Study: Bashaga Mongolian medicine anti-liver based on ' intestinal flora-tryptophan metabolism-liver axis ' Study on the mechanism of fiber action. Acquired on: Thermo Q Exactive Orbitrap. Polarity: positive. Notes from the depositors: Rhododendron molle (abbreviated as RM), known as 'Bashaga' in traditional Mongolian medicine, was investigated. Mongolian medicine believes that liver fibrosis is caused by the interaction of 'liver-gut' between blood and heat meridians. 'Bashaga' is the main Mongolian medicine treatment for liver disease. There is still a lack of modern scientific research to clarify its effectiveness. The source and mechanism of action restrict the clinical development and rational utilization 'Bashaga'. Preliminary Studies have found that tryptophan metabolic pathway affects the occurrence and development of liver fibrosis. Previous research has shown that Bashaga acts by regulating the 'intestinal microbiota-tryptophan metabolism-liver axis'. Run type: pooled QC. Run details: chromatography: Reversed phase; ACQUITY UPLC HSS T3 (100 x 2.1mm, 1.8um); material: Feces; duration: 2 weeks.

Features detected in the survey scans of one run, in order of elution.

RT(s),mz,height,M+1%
62,263.0100,1.6e6,-
62,269.9489,1.6e6,-
62,284.9256,1.5e6,-
62,214.9178,1.5e6,-
62,174.0251,1.4e6,-
62,469.9148,1.3e6,-
62,373.9454,1.3e6,-
62,382.9285,1.3e6,-
62,348.9418,1.2e6,-
62,374.9413,1.2e6,-
62,162.9940,1.2e6,-
62,232.9284,1.2e6,-
62,398.9062,1.2e6,-
62,149.0297,1.2e6,-
62,332.9636,1.2e6,-
62,120.9812,1.1e6,-
62,260.0101,1.1e6,-
62,556.8973,1.1e6,-
62,214.0050,1.1e6,-
62,440.9187,1.0e6,-
62,262.0069,8.3e5,-
62,242.9508,8.2e5,-
62,418.9143,8.0e5,-
62,582.8938,7.5e5,-
62,204.9684,7.4e5,-
62,441.9196,7.1e5,-
62,246.9787,7.0e5,-
62,312.9204,6.8e5,-
62,260.9614,6.6e5,-
62,484.8912,6.6e5,-
62,129.9793,6.3e5,-
62,314.9536,6.0e5,-
62,383.9296,5.8e5,-
62,233.9409,5.7e5,-
62,204.9283,5.6e5,-
62,125.0118,5.4e5,-
62,160.0457,5.3e5,-
62,158.0121,3.4e5,-
62,309.9748,3.3e5,-
62,513.8883,2.8e5,-
